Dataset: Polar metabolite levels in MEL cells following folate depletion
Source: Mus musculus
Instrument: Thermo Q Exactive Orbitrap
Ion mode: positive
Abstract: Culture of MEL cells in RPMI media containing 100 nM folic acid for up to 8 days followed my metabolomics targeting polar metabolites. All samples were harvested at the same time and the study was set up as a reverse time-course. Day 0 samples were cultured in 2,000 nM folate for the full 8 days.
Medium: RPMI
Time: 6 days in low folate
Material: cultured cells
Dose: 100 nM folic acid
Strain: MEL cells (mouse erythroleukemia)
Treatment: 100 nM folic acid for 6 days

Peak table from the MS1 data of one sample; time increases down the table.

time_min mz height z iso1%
1.98 195.174 2.9e5 - -
1.98 390.248 2.8e5 - -
1.98 452.277 2.8e5 - -
1.98 296.243 2.7e5 - -
1.98 390.212 2.5e5 - -
1.98 300.180 2.2e5 - -
1.98 422.274 2.0e5 - -
1.98 84.732 2.0e5 - -
1.98 484.366 1.9e5 - -
1.98 860.612 1.8e5 - -
1.98 314.196 1.8e5 - -
1.98 265.191 1.7e5 - -
1.98 376.196 1.7e5 - -
1.98 317.279 1.7e5 - -
1.98 259.238 1.6e5 - -
1.98 258.206 1.6e5 - -
1.98 307.194 1.4e5 - -
1.98 86.951 1.4e5 - -
1.98 328.196 1.4e5 - -
1.98 454.328 1.4e5 - -
1.98 374.181 1.2e5 - -
1.98 260.131 1.2e5 - -
1.99 362.326 6.0e4 - -
2.01 376.233 7.8e5 1 23
2.01 261.253 7.0e5 1 19
2.01 204.105 6.6e5 - -
2.01 212.201 4.3e5 - -
2.01 346.186 2.6e5 - -
2.01 408.222 2.3e5 - -
2.01 278.159 2.1e5 - -
2.01 428.275 2.1e5 - -
2.01 365.301 2.0e5 - -
2.01 258.242 2.0e5 - -
2.01 371.326 1.7e5 - -
2.01 284.170 1.3e5 - -
2.01 274.274 1.3e5 - -
2.01 390.285 1.3e5 - -
2.01 304.248 1.3e5 - -
2.01 440.313 1.2e5 - -
2.01 462.306 1.1e5 - -
2.01 452.394 1.1e5 - -
2.01 324.165 3.0e5 - -
2.01 336.201 2.6e5 - -
2.01 286.201 1.2e5 - -
2.03 301.284 3.8e5 - -
2.03 301.293 3.1e5 - -
2.03 334.222 2.8e5 - -
2.03 318.227 2.8e5 - -
2.03 169.086 2.5e5 - -
2.03 352.196 2.2e5 - -
2.03 275.149 1.9e5 - -
2.03 274.201 1.8e5 - -
2.03 328.211 1.5e5 - -
2.03 260.185 1.4e5 - -
2.03 380.228 1.3e5 - -
2.03 506.360 1.2e5 - -
2.03 287.148 1.2e5 - -
2.03 430.243 1.1e5 - -
2.03 350.253 1.1e5 - -
2.03 426.261 1.1e5 - -
2.06 332.206 7.8e5 - -
2.06 343.295 6.2e5 - -
2.06 308.170 6.0e5 1 16
2.06 450.321 5.1e5 1 26
2.06 242.175 4.4e5 - -
2.06 257.222 3.2e5 - -
2.06 237.169 3.1e5 - -
2.06 198.185 2.7e5 - -
2.06 378.248 2.4e5 - -
2.06 332.170 2.3e5 - -
2.06 739.510 2.3e5 - -
2.06 294.190 2.0e5 - -
2.06 440.277 1.9e5 - -
2.06 717.560 1.8e5 - -
2.06 263.112 1.7e5 - -
2.06 240.123 1.6e5 - -
2.06 362.181 1.5e5 - -
2.06 371.228 1.4e5 - -
2.06 433.314 1.4e5 - -
2.06 268.175 1.4e5 - -
2.06 258.116 1.3e5 - -
2.06 338.217 1.2e5 - -
2.06 420.222 1.1e5 - -
2.06 504.340 1.1e5 - -
2.06 394.243 1.0e5 - -
2.06 280.139 3.0e5 - -
2.06 330.191 1.8e5 - -
2.06 306.227 1.8e5 - -
2.08 180.102 7.3e5 - -
2.08 181.170 6.4e5 - -
2.08 146.117 5.7e5 - -
2.08 706.571 2.4e5 - -
2.08 243.206 2.2e5 - -
2.08 838.557 1.6e5 - -
2.08 144.138 1.4e5 - -
2.08 350.210 1.4e5 - -
2.08 305.178 1.3e5 - -
2.08 467.347 1.1e5 - -
2.08 269.138 9.8e4 - -
2.08 363.221 8.2e4 - -
2.08 536.270 8.2e4 - -
2.10 238.201 4.9e5 - -
2.10 237.196 3.9e5 - -
2.10 285.180 3.4e5 - -
2.10 432.310 3.1e5 - -
2.10 320.170 3.0e5 - -
2.10 114.111 2.8e5 - -
2.10 266.222 2.8e5 - -
2.10 495.379 2.5e5 - -
2.10 183.102 2.1e5 - -
2.10 246.170 2.1e5 - -
2.10 512.334 2.1e5 1 16
2.10 414.299 2.0e5 - -
2.10 234.077 2.0e5 - -
2.10 200.165 1.7e5 - -
2.10 286.274 1.6e5 - -
2.10 282.191 1.5e5 - -
2.10 819.608 1.5e5 - -
2.10 791.540 1.5e5 - -
2.10 344.298 1.5e5 - -
2.10 75.100 1.4e5 - -
2.10 416.285 1.4e5 - -
2.10 279.170 1.1e5 - -
2.13 193.143 7.5e5 - -
2.13 258.133 3.5e5 - -
2.13 190.090 3.3e5 - -
2.13 316.284 3.1e5 - -
2.13 298.274 2.7e5 - -
2.13 282.279 2.1e5 - -
2.13 260.131 1.7e5 - -
2.13 322.186 1.3e5 - -
2.13 318.154 1.1e5 - -
2.13 526.258 1.9e5 1 24
2.13 310.186 1.1e5 - -
2.15 212.164 5.9e5 - -
2.15 164.074 5.8e5 - -
2.15 362.217 5.5e5 - -
2.15 245.186 4.5e5 - -
2.15 272.258 2.9e5 - -
2.15 316.175 2.1e5 - -
2.15 199.180 1.9e5 - -
2.15 327.201 1.5e5 - -
2.15 729.590 1.4e5 - -
2.15 372.259 1.4e5 - -
2.15 274.257 1.4e5 - -
2.15 453.343 1.3e5 - -
2.15 282.217 1.3e5 - -
2.15 269.222 1.2e5 - -
2.15 254.160 1.2e5 - -
2.15 516.274 1.2e5 - -
2.15 314.269 9.4e4 - -
2.15 262.201 8.9e4 - -
2.15 269.211 8.5e4 - -
2.16 275.233 5.9e5 - -
2.16 276.180 3.3e5 - -
2.16 364.196 1.5e5 - -
2.16 371.181 1.3e5 - -
2.18 478.301 7.5e5 1 33
2.18 334.186 6.8e5 1 13
2.18 335.254 6.1e5 1 15
2.18 283.175 5.7e5 - -
2.18 219.113 5.4e5 - -
2.18 172.133 4.7e5 - -
2.18 230.175 4.4e5 - -
2.18 380.255 4.1e5 1 9
2.18 328.233 3.8e5 - -
2.18 450.269 3.8e5 1 24
2.18 142.123 3.3e5 - -
2.18 304.211 3.2e5 - -
2.18 276.144 2.8e5 - -
2.18 392.228 2.6e5 - -
2.18 378.212 2.1e5 - -
2.18 302.305 2.0e5 - -
2.18 230.140 2.0e5 - -
2.18 165.031 1.7e5 - -
2.18 315.264 1.6e5 - -
2.18 260.185 1.5e5 - -
2.18 350.181 1.5e5 - -
2.18 344.170 1.4e5 - -
2.18 529.277 9.8e4 - -
2.18 395.399 8.8e4 - -
2.18 306.154 2.3e5 - -
2.18 309.253 1.2e5 - -
2.18 436.254 9.4e4 - -
2.18 514.258 8.5e4 - -
2.20 218.084 7.0e5 - -
2.20 176.074 6.3e5 - -
2.20 320.206 6.1e5 1 18
2.20 262.165 4.5e5 - -
2.20 287.232 4.2e5 - -
2.20 261.217 4.0e5 - -
2.20 288.157 3.7e5 - -
2.20 202.086 3.1e5 - -
2.20 336.238 2.7e5 - -
2.20 234.134 2.5e5 - -
2.20 274.165 2.5e5 - -
2.20 490.258 2.5e5 - -
2.20 308.206 2.4e5 - -
2.20 322.222 2.4e5 - -
2.20 362.253 2.3e5 - -
2.20 464.285 2.1e5 - -
2.20 275.142 2.1e5 - -
2.20 488.242 2.1e5 - -
2.20 446.259 2.0e5 - -
2.20 303.227 2.0e5 - -
2.20 374.171 1.8e5 - -
2.20 476.242 1.8e5 - -
2.20 291.180 1.6e5 - -
2.20 324.201 1.6e5 - -
2.20 288.253 1.4e5 - -
2.20 302.159 1.4e5 - -
2.20 296.170 1.3e5 - -
2.20 292.211 1.3e5 - -
2.20 272.149 1.2e5 - -
2.20 264.180 1.2e5 - -
2.20 490.285 1.2e5 - -
2.20 265.097 1.2e5 - -
2.20 408.222 1.1e5 - -
2.20 402.212 1.0e5 - -
2.20 422.238 9.2e4 - -
2.20 279.076 9.2e4 - -
2.20 388.197 8.9e4 - -
2.20 340.259 8.6e4 - -
2.20 366.248 8.1e4 - -
2.20 402.233 2.5e5 - -
2.20 472.275 1.4e5 - -
2.20 257.149 1.3e5 - -
2.20 419.229 6.3e4 - -
2.22 758.603 2.1e5 - -
2.22 361.244 2.0e5 - -
2.22 228.123 1.7e5 - -
2.22 313.176 1.5e5 - -
2.22 254.160 1.4e5 - -
2.22 680.511 1.4e5 - -
2.22 821.622 1.4e5 - -
2.22 84.396 1.4e5 - -
2.22 260.149 1.3e5 - -
2.22 350.217 1.2e5 - -
2.22 262.129 1.2e5 - -
2.22 717.561 1.1e5 - -
2.22 474.227 1.1e5 - -
2.25 743.539 1.4e5 - -
2.25 494.266 9.7e4 - -
2.25 328.223 8.6e4 - -
2.25 326.378 6.5e4 - -
2.27 196.097 6.6e5 - -
2.27 194.085 3.8e5 - -
2.27 815.691 2.2e5 - -
2.27 754.571 2.0e5 - -
2.27 450.226 1.8e5 - -
2.27 648.627 1.6e5 - -
2.27 690.506 1.4e5 - -
2.27 798.538 1.3e5 - -
2.27 727.544 1.3e5 - -
2.27 791.539 1.2e5 - -
2.27 717.525 1.2e5 - -
2.27 81.618 1.0e5 - -
2.27 776.642 1.0e5 - -
2.27 368.425 7.6e4 - -
2.27 290.207 7.2e4 - -
2.27 293.222 6.7e4 - -
2.30 369.351 1.3e5 - -
2.30 729.524 1.0e5 - -
2.30 689.557 1.0e5 - -
2.30 251.981 6.7e4 - -
2.30 370.355 5.6e4 - -
2.32 138.091 8.1e4 - -
2.32 256.227 6.0e4 - -
2.35 730.571 1.2e5 - -
2.35 295.237 1.2e5 1 9
2.35 308.043 9.3e4 - -
2.35 241.154 9.2e4 - -
2.35 182.190 6.8e4 - -
2.35 312.362 5.5e4 - -
2.35 279.093 5.4e4 - -
2.37 136.062 1.2e5 - -
2.37 760.641 1.1e5 - -
2.37 778.572 9.5e4 - -
2.39 241.184 2.2e5 - -
2.39 675.541 9.2e4 - -
2.39 314.147 8.1e4 - -
2.39 318.300 8.1e4 - -
2.42 87.092 2.7e5 - -
2.42 281.222 2.4e5 - -
2.42 286.117 1.8e5 - -
2.42 82.956 1.5e5 - -
2.42 182.092 1.4e5 - -
2.42 139.050 1.1e5 - -
2.42 112.095 1.0e5 - -
2.42 717.560 9.7e4 - -
2.42 125.107 9.7e4 - -
2.42 91.743 9.6e4 - -
2.42 155.107 9.5e4 - -
2.42 186.196 8.3e4 - -
2.42 247.166 8.0e4 - -
2.42 298.346 7.5e4 - -
2.42 257.149 7.4e4 - -
2.42 254.248 6.5e4 - -
2.42 340.267 6.4e4 - -
2.42 251.981 6.3e4 - -
2.42 328.212 6.3e4 - -
2.44 204.069 2.2e5 - -
2.44 227.175 2.0e5 - -
2.44 358.233 1.6e5 - -
2.44 183.092 1.1e5 - -
2.44 334.295 5.6e4 - -
2.47 301.118 2.2e5 1 9
2.47 211.180 1.0e5 - -
2.47 703.544 8.2e4 - -
2.47 256.227 7.8e4 - -
2.47 749.528 7.8e4 - -
2.47 316.175 7.3e4 - -
2.47 263.139 7.1e4 - -
2.47 266.160 6.5e4 - -
2.47 262.128 6.3e4 - -
2.49 160.076 3.3e5 - -
2.49 704.553 1.0e5 - -
2.49 693.524 8.7e4 - -
2.49 260.185 6.9e4 - -
2.49 83.067 6.4e4 - -
2.52 172.097 3.1e5 - -
2.52 222.052 1.6e5 - -
2.52 167.081 1.2e5 - -
2.52 798.597 9.7e4 - -
2.52 272.294 9.6e4 - -
2.52 743.576 7.6e4 - -
2.52 254.175 7.4e4 - -
2.52 258.133 5.4e4 - -
2.54 334.338 1.8e5 - -
2.54 432.387 1.5e5 - -
2.54 170.117 1.0e5 - -
2.54 173.128 8.8e4 - -
2.54 776.642 8.7e4 - -
2.54 127.086 8.0e4 - -
2.54 310.310 7.7e4 - -
2.54 680.512 7.6e4 - -
2.54 274.201 6.3e4 - -
2.54 465.377 6.1e4 - -
2.54 354.227 6.0e4 - -
2.54 340.211 5.4e4 - -
2.57 254.115 3.5e5 - -
2.57 664.460 1.5e5 - -
2.57 199.086 1.4e5 - -
2.57 346.310 1.3e5 - -
2.57 150.112 8.1e4 - -
2.57 294.206 6.1e4 - -
2.57 270.315 5.4e4 - -
2.59 138.091 2.5e5 - -
2.59 96.081 1.7e5 - -
2.59 245.222 1.1e5 - -
2.59 267.206 1.1e5 - -
2.59 800.671 1.1e5 - -
2.59 241.059 1.0e5 - -
2.59 241.154 9.2e4 - -
2.59 378.357 6.0e4 - -
2.59 472.436 5.6e4 - -
2.59 292.175 2.5e5 - -
2.61 169.076 3.4e5 - -
2.61 186.058 2.6e5 - -
2.61 254.159 1.3e5 - -
2.61 356.067 7.9e4 - -
2.61 280.162 5.8e4 - -
2.66 142.123 1.0e5 - -
2.66 306.300 6.0e4 - -
2.69 85.076 3.2e5 - -
2.69 133.086 1.4e5 - -
2.69 173.078 9.7e4 - -
2.69 112.076 7.8e4 - -
2.69 78.504 7.5e4 - -
2.69 248.222 7.3e4 - -
2.69 274.131 6.2e4 - -
2.69 252.127 5.4e4 - -
2.69 293.179 5.3e4 - -
2.71 89.060 2.4e5 - -
2.71 162.058 2.4e5 - -
2.71 188.055 2.3e5 - -
2.71 312.326 1.6e5 1 29
2.71 760.614 1.3e5 - -
2.71 284.331 8.0e4 - -
2.71 228.123 8.0e4 - -
2.71 91.743 7.9e4 - -
2.71 145.097 7.5e4 - -
2.71 279.093 5.5e4 - -
2.74 304.299 7.1e5 - -
2.74 251.123 5.8e5 - -
2.74 131.081 4.2e5 - -
2.74 170.045 2.8e5 - -
2.74 100.076 2.0e5 - -
2.74 74.060 1.9e5 - -
2.74 131.090 1.4e5 - -
2.74 158.118 1.2e5 - -
2.74 730.572 1.1e5 - -
2.74 264.144 9.6e4 - -
2.74 83.060 8.2e4 - -
2.74 156.102 7.6e4 - -
2.74 225.196 6.9e4 - -
2.74 275.232 6.6e4 - -
2.74 211.169 6.4e4 - -
2.74 297.102 5.7e4 - -
2.74 544.457 5.5e4 - -
